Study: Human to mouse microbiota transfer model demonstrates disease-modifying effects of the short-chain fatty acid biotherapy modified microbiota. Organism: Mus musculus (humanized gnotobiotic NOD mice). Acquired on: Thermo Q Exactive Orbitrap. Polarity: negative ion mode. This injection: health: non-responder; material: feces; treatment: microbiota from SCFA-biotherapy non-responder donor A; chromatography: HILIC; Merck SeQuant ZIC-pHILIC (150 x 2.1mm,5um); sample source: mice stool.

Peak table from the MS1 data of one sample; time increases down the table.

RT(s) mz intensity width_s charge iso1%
614 223.082 4.4e5 21 - -
614 433.113 2.7e5 14 - -
615 212.032 1.6e6 25 - -
615 273.182 1.3e6 15 1 20
615 213.024 1.3e6 18 - -
615 260.087 5.8e5 22 - -
615 141.031 2.7e5 12 - -
616 116.072 3.1e5 30 - -
616 391.122 3.0e5 39 - -
616 195.066 3.0e5 18 - -
616 121.029 2.9e5 28 - -
616 266.090 2.6e5 14 - -
616 210.088 2.6e5 18 - -
617 228.099 2.0e6 18 - -
617 226.083 1.6e6 15 - -
617 149.082 1.1e6 19 - -
617 110.036 3.3e5 12 - -
617 261.087 2.9e5 18 - -
617 194.082 2.7e5 19 - -
617 220.073 1.9e6 26 - -
617 263.077 1.3e6 66 - -
617 87.009 4.3e5 46 - -
617 116.035 3.2e5 39 - -
617 213.007 2.7e5 13 - -
618 201.040 2.5e6 24 1 7
618 176.046 6.5e5 16 - -
618 429.198 3.4e5 10 - -
618 332.098 2.8e5 17 - -
618 281.089 2.6e5 25 - -
619 307.130 9.4e5 16 - -
619 225.030 3.9e5 14 - -
619 153.039 3.9e5 16 - -
619 197.082 3.3e5 31 - -
620 297.061 5.5e5 27 - -
620 245.030 5.1e5 14 - -
620 281.033 3.2e5 24 - -
620 677.340 2.7e5 5 - -
621 91.040 1.6e6 5 - -
621 253.131 3.4e5 22 - -
621 231.124 3.2e5 17 - -
621 461.096 2.8e5 12 - -
622 298.112 5.3e5 17 - -
622 159.066 3.6e5 32 - -
623 227.003 2.5e6 31 - -
623 181.037 1.6e6 15 - -
623 327.132 6.5e5 15 - -
623 224.984 5.6e5 14 - -
623 289.166 3.5e5 47 - -
623 339.120 3.5e5 46 - -
623 373.113 3.2e5 15 - -
623 228.076 3.1e5 15 - -
623 386.145 2.9e5 6 - -
623 405.165 2.7e5 5 - -
623 392.120 2.7e5 20 - -
623 269.102 2.6e5 13 - -
624 265.094 8.5e5 30 - -
624 184.073 6.7e5 41 - -
624 273.097 6.5e5 42 - -
624 326.109 5.3e5 16 - -
624 225.124 2.8e5 10 - -
625 334.114 6.8e5 35 - -
625 415.123 2.8e5 7 - -
625 232.054 2.6e5 22 - -
626 321.109 8.4e5 14 - -
626 284.044 8.2e5 23 - -
626 320.077 7.8e5 23 - -
626 363.108 5.2e5 21 - -
626 262.072 4.8e5 25 - -
626 251.023 4.1e5 25 - -
626 327.093 3.6e5 15 - -
626 303.144 3.0e5 6 - -
626 399.150 3.0e5 32 - -
626 377.107 2.8e5 14 - -
627 227.013 6.7e5 27 - -
627 215.075 4.1e5 16 - -
627 595.129 4.0e5 19 - -
627 246.989 3.1e5 11 - -
627 194.046 3.0e5 11 - -
627 277.039 7.6e5 18 - -
627 230.114 5.9e5 49 - -
627 258.146 4.8e5 16 - -
627 317.124 4.4e5 11 - -
627 292.082 4.3e5 35 - -
627 291.018 4.0e5 12 - -
627 394.113 3.6e5 37 - -
627 314.155 3.5e5 43 - -
627 326.088 2.8e5 30 - -
627 383.146 2.6e5 7 - -
628 173.057 1.6e6 25 - -
628 157.051 1.1e6 26 - -
628 134.049 8.2e5 24 - -
628 320.124 3.1e5 9 - -
628 150.017 3.0e5 18 - -
628 355.151 2.9e5 12 - -
628 156.030 2.7e5 5 - -
629 263.023 5.8e5 17 - -
629 87.009 5.1e5 13 - -
629 287.102 3.9e5 17 - -
629 225.025 3.1e5 5 - -
629 151.026 2.8e5 10 - -
629 296.113 2.8e5 38 - -
630 180.044 6.5e5 17 - -
630 186.041 4.6e5 20 - -
630 314.088 3.9e5 23 - -
631 313.152 2.5e6 14 - -
631 129.039 7.0e5 24 - -
631 307.049 5.9e5 12 - -
631 108.050 4.2e5 28 - -
631 368.146 4.1e5 25 - -
631 315.094 4.1e5 10 - -
631 464.134 3.9e5 12 - -
631 400.125 3.2e5 51 - -
631 117.019 3.0e5 37 - -
632 152.002 1.7e6 14 - -
632 513.314 9.7e5 19 1 39
632 181.572 9.1e5 13 - -
632 201.051 8.8e5 15 - -
632 478.113 8.5e5 12 - -
632 155.035 7.2e5 20 - -
632 141.056 6.1e5 25 - -
632 362.117 5.7e5 18 - -
632 333.028 3.9e5 17 - -
632 180.052 3.9e5 18 - -
632 277.217 3.4e5 19 - -
632 339.155 3.3e5 20 - -
633 396.189 1.6e6 17 1 22
633 229.108 6.9e5 15 - -
633 345.080 6.2e5 15 - -
633 227.039 5.0e5 10 - -
633 191.020 4.5e5 21 - -
633 372.129 4.2e5 14 - -
633 351.156 3.6e5 16 - -
633 356.147 3.4e5 35 - -
633 302.124 3.1e5 5 - -
634 183.030 2.5e6 20 - -
634 204.051 1.0e6 34 - -
634 199.098 5.6e5 76 - -
634 112.040 2.6e5 18 - -
635 114.020 1.5e6 15 - -
635 218.112 5.9e5 17 - -
635 253.103 5.5e5 15 - -
635 1105.526 5.1e5 14 - -
635 433.134 3.7e5 10 - -
635 135.045 3.6e5 8 - -
635 430.065 2.9e5 12 - -
635 224.055 2.8e5 4 - -
635 262.036 2.7e5 9 - -
636 127.040 1.2e6 31 - -
636 346.162 4.4e5 24 - -
636 249.088 3.5e5 15 - -
636 406.133 3.3e5 29 - -
636 161.033 6.3e5 11 - -
636 245.078 5.4e5 23 - -
636 96.970 4.1e5 109 - -
636 374.108 3.3e5 9 - -
636 411.203 3.1e5 5 - -
636 174.041 2.8e5 11 - -
637 149.045 1.9e6 21 - -
637 243.018 1.0e6 27 - -
637 376.161 7.5e5 25 - -
637 227.040 5.4e5 7 - -
637 167.002 5.4e5 13 - -
637 171.030 4.7e5 13 - -
637 1105.020 4.6e5 14 - -
637 140.978 3.2e5 14 - -
637 179.035 3.1e5 15 - -
637 273.134 2.8e5 9 - -
637 299.151 2.8e5 6 - -
638 307.082 1.1e6 39 - -
638 248.113 7.2e5 15 - -
638 409.125 6.1e5 13 - -
638 209.103 3.8e5 10 - -
638 380.096 3.4e5 20 - -
638 209.046 3.1e5 44 - -
639 237.061 1.9e6 15 - -
639 370.060 1.2e6 14 - -
639 173.093 6.2e5 17 - -
639 154.062 5.2e5 39 - -
639 172.025 5.2e5 14 - -
639 329.135 5.2e5 31 - -
639 121.058 4.5e5 10 - -
639 530.150 4.1e5 7 - -
639 248.018 3.8e5 11 - -
639 208.028 3.7e5 4 - -
639 315.120 3.0e5 5 - -
640 237.098 2.5e6 47 - -
640 184.098 9.1e5 19 - -
640 145.050 8.0e5 36 - -
640 258.061 7.5e5 34 - -
640 343.235 7.3e5 14 - -
640 227.104 4.3e5 13 - -
640 227.092 3.6e5 23 - -
640 270.110 3.6e5 11 - -
640 216.059 3.4e5 23 - -
640 326.088 2.9e5 9 - -
641 303.072 1.5e6 27 - -
641 185.057 1.1e6 36 - -
641 403.124 8.5e5 42 - -
641 295.104 7.4e5 36 - -
641 121.041 4.4e5 14 - -
